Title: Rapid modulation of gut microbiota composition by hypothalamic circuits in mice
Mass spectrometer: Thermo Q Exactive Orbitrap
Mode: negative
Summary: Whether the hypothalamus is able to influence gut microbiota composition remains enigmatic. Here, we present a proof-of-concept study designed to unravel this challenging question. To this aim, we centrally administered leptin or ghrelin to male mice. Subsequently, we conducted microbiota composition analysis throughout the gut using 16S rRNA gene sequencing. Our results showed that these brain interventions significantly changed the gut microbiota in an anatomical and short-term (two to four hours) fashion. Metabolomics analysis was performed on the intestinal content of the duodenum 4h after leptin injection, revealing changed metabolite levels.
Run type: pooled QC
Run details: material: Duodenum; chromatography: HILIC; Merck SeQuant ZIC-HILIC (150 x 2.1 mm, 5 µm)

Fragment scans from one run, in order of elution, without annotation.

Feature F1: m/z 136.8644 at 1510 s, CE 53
52.2108:125 52.3528:174 53.4610:134 54.3299:129 54.5201:122 64.2756:151 70.2556:138 79.2481:171 91.9891:195 93.0352:363 98.5322:150 136.8645:999

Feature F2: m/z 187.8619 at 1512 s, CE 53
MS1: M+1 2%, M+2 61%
61.9883:999 141.8695:641 159.8800:460 187.8620:72

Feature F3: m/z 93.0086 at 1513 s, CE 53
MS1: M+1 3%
65.0148:999

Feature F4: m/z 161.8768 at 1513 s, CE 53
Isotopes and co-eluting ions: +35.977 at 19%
50.0397:113 61.9884:193 91.9915:277 143.8666:999 161.8772:351

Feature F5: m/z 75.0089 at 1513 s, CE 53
50.4003:52 50.5157:44 54.5109:59 75.0091:999

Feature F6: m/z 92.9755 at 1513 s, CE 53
57.2102:850 64.2904:961 65.9839:941 66.3097:999

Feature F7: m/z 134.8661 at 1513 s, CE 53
61.0438:45 65.0148:92 89.0252:126 91.9880:63 91.9930:75 92.0264:176 134.8669:999

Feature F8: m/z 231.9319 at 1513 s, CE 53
61.9883:999 66.0279:70 91.9876:74 91.9926:113 99.9268:144

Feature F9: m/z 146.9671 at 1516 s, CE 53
61.9883:999

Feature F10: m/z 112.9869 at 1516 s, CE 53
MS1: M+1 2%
68.9958:999 112.9870:38

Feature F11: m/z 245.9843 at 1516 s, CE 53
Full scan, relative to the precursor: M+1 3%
61.9883:999

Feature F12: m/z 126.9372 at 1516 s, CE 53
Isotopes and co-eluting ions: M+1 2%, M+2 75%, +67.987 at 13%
81.9999:46 82.9466:999 91.9908:103

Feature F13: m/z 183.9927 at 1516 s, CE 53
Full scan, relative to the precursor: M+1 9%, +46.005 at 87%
68.9958:999 69.9993:466 91.9894:87 91.9942:69 112.9871:127 113.9903:223

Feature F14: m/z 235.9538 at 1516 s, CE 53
61.9884:999 91.9924:47 169.9022:34 204.8152:39

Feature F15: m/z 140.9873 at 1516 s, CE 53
50.4251:658 51.6717:669 52.1218:623 73.6368:830 77.6242:678 84.8488:735 86.6927:775 90.5766:903 91.9926:999

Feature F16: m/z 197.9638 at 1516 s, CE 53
61.9883:999 68.9959:130 91.9909:71 103.9216:43 188.8772:38

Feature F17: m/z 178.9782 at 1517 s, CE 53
59.4920:115 70.8866:101 71.7042:132 84.9912:999 111.6488:134 174.0149:126

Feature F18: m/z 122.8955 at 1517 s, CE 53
51.7631:689 59.9664:746 67.6705:854 69.3866:759 84.7924:851 91.9920:999 114.8228:835

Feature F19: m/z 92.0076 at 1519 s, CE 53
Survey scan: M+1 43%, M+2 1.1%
64.1446:865 65.1084:809 66.5612:814 73.8068:959 83.0696:999 90.3164:878

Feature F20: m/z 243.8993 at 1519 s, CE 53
61.9884:999 89.9263:35 197.9071:28 243.9001:43

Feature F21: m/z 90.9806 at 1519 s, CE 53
54.2832:999 55.6308:971 76.6784:984 83.0670:962

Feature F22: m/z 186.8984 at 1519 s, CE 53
55.0416:33 58.0872:35 61.9883:999 91.9916:50 111.1004:40 122.8959:370 141.8693:42 186.8985:65

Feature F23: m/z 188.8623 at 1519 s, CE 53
53.0583:52 54.0123:46 61.9883:999 87.9262:55 124.8926:297 142.8696:158 153.8459:59 160.8806:141

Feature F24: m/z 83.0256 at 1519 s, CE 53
51.4023:99 58.7936:83 60.9677:83 73.8915:102 83.0255:999

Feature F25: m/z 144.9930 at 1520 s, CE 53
54.0056:474 80.9964:999 81.9662:590 85.9441:476 91.9924:632 131.1658:589

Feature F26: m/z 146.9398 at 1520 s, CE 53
61.9884:999

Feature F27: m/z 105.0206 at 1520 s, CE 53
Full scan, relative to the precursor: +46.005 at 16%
51.4503:92 57.2216:100 59.0138:999 65.5998:86 86.3002:90

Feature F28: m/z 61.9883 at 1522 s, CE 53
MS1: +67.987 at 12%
61.9883:999

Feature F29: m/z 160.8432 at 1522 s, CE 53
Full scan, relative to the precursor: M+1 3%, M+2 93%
54.9506:14 56.5382:13 56.7408:15 57.1914:12 91.9919:31 117.4384:17 160.8434:999

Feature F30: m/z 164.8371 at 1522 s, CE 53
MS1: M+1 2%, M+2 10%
78.9596:117 91.9927:85 142.8251:47 164.8375:999

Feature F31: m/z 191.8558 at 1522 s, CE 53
61.9884:999 63.9928:50 92.9993:39 104.9659:30 109.1430:29 145.8636:507 152.9532:38 163.8743:412 191.8564:74

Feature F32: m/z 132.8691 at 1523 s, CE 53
68.9959:584 71.0144:86 91.9933:67 102.8943:73 105.0367:61 112.9873:88 115.0055:109 132.8693:999

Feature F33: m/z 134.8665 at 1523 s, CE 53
56.0278:52 89.0254:99 92.0265:233 134.8667:999

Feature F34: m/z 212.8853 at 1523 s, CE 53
61.9884:807 120.9002:999 150.9746:72 158.8255:69 184.9037:155 186.8836:79 190.1668:73

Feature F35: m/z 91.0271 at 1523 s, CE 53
59.6002:773 63.7056:933 72.9431:999 76.5476:883

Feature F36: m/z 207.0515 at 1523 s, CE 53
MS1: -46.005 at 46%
61.9884:999 73.0297:370 91.9931:280 186.9455:326

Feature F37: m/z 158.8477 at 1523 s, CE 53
50.8089:228 55.0936:300 58.8346:232 62.8362:271 68.9958:542 75.4838:264 76.3555:298 82.7826:298 130.8117:282 158.8482:999

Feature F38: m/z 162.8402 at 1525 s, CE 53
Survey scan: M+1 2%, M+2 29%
61.9883:133 91.9900:34 118.9942:22 141.9934:22 162.8405:999

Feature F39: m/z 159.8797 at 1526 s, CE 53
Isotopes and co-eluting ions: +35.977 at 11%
52.6843:71 61.9883:999 89.6470:78 94.3203:93 141.8693:922 159.8798:726

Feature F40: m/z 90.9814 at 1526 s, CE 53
51.4711:920 68.1650:999

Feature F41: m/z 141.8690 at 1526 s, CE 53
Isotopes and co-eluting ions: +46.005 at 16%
54.5721:889 59.6377:888 99.6694:907 109.6195:999

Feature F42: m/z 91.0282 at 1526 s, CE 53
54.4829:989 61.8243:884 64.5798:999 88.6612:971 89.2719:990

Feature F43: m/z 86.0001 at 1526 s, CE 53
77.8850:150 86.0004:999

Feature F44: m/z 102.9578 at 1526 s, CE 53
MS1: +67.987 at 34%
52.0786:456 59.0139:537 61.9883:701 91.9923:999

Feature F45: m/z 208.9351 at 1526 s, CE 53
61.9884:542 68.9959:999 91.9925:883 96.9673:354 176.9200:443

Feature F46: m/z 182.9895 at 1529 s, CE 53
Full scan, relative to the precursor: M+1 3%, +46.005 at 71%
68.9959:999 112.9872:274

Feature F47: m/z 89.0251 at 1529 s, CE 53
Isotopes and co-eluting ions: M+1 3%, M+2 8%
51.4386:27 54.9831:20 55.3692:22 69.1537:24 87.0092:37 89.0251:999

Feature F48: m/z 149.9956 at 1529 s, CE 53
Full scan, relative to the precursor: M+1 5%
53.1800:484 79.0575:463 103.5062:618 108.5244:571 129.7673:606 149.9957:999

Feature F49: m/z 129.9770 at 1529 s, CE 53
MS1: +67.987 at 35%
61.9883:999 114.8957:21 127.4804:22

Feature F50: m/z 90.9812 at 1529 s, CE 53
51.1795:664 55.0161:707 56.6496:805 65.3899:999

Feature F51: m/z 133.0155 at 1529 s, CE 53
59.9995:95 68.9958:999 75.0235:110 91.9914:167 112.9871:176 120.1300:105

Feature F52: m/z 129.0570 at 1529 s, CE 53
51.0000:78 61.9885:106 84.9437:999 99.0248:115

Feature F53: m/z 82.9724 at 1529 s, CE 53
70.1212:955 72.6084:999

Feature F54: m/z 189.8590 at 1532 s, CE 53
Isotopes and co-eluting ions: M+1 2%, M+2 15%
61.9884:999 143.8665:664 161.8771:511 189.8591:73

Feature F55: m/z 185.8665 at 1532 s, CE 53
61.9883:999 91.9936:62 116.8432:56 139.8743:572 157.8846:347 183.8197:69

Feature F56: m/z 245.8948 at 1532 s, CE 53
61.9883:999

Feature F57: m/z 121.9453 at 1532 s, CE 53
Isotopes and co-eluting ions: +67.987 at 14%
61.9883:999 66.0352:58 83.9713:62 94.0307:131

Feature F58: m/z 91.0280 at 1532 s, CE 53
51.4848:784 51.6583:867 53.0313:747 67.7044:829 86.9841:999

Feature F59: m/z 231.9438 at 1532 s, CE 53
50.9335:48 58.0872:55 61.9883:999 70.9590:58 99.9269:187 163.9371:67 199.8668:64

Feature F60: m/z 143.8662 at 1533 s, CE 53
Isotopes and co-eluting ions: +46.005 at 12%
59.1450:522 69.8942:672 91.8280:705 91.9913:999

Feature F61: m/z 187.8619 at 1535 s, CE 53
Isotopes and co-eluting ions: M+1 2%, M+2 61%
61.9884:999 141.8695:633 159.8801:426 187.8620:76

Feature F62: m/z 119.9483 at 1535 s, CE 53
57.5904:23 61.9883:999 78.4602:21 83.4849:22 91.9912:42

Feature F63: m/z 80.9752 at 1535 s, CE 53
66.1041:851 76.2859:999

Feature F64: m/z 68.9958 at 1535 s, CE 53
69.0097:999

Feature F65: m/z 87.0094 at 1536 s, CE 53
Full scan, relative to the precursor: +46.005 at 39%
50.8673:545 51.4876:592 54.3023:598 67.8287:599 77.9016:655 87.0095:999

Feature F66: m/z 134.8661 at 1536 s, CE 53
65.0146:97 85.0263:48 89.0253:88 92.0264:168 110.8644:55 134.8669:999

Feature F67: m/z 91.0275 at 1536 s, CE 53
58.6617:748 59.6032:798 65.9859:933 70.2359:999

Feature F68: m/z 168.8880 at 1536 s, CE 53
61.9882:880 74.6489:306 75.7057:343 79.4947:302 84.3903:295 122.8957:999 165.9065:364

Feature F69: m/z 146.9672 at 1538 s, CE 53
61.9883:999

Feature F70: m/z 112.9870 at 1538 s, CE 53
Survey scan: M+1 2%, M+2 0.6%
68.9958:999 112.9871:38

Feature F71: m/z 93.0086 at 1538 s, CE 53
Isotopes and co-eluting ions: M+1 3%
65.0147:999 93.0106:910

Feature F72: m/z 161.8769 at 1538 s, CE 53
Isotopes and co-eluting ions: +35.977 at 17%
61.9885:275 78.0360:119 91.9930:232 143.8667:999 161.8772:835

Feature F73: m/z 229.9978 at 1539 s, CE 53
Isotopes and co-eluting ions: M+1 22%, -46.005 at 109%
51.0755:36 58.9276:48 68.9958:999 69.9992:308 74.0851:48 92.9243:44 112.9870:163 113.9904:171 183.9927:80

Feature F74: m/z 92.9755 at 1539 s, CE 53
54.0002:446 54.1118:428 62.4765:439 65.0146:999 66.6649:460 76.8472:593 85.6617:605

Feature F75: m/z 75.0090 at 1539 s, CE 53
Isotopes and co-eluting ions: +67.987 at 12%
50.0731:54 50.8512:53 72.9935:71 75.0090:999

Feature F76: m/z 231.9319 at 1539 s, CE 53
61.9883:999 91.9902:116 99.9268:78 178.0881:63 188.1216:50

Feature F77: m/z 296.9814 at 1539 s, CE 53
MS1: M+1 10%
61.9882:127 68.9959:999 91.9587:95 91.9887:108 112.9868:136

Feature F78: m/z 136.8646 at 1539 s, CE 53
52.8548:146 86.7560:177 89.5695:151 93.0355:446 116.2971:176 117.1298:151 136.8645:999

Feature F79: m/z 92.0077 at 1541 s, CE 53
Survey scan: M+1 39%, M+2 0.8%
55.1043:999

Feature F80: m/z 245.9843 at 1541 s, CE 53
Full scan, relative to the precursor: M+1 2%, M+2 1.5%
61.9883:999

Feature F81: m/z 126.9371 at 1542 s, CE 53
82.8696:40 82.9466:999 91.9906:94

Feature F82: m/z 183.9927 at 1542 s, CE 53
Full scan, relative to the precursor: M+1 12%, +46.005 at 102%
54.9031:46 61.9883:48 68.9959:999 69.9993:530 91.9908:126 112.9872:49 113.9905:184 127.9063:51 146.8921:50

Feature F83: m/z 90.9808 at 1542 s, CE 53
50.8597:939 54.3980:749 56.1244:850 65.9845:813 66.7640:913 77.6223:940 82.0063:999 88.0773:826

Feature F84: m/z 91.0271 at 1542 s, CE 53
51.1838:999

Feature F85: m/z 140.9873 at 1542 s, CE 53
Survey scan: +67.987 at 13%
53.0108:761 58.7068:779 61.7101:776 63.4509:905 68.5300:839 77.1949:858 134.0815:999

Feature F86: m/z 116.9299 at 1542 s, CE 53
56.1186:189 56.8234:259 60.3403:186 69.8181:222 73.0298:905 75.3369:220 78.2248:231 99.9268:999 116.9298:595

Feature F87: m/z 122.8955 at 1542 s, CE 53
64.9971:404 74.8960:450 91.1001:446 122.8958:999

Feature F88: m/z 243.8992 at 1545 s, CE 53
61.9884:999 89.9265:44 103.9215:26 197.9065:29 243.9003:47

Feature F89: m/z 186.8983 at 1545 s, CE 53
61.9884:999 72.0151:29 78.9597:31 80.8678:33 88.9989:29 91.9888:34 122.8957:389 130.9902:32 186.8986:74

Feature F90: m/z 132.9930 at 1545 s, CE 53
68.9958:999 79.0389:81 91.9934:159 112.9874:156 115.0049:144

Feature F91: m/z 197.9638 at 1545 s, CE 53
61.9884:999 68.9959:89 91.9896:53 148.0334:33
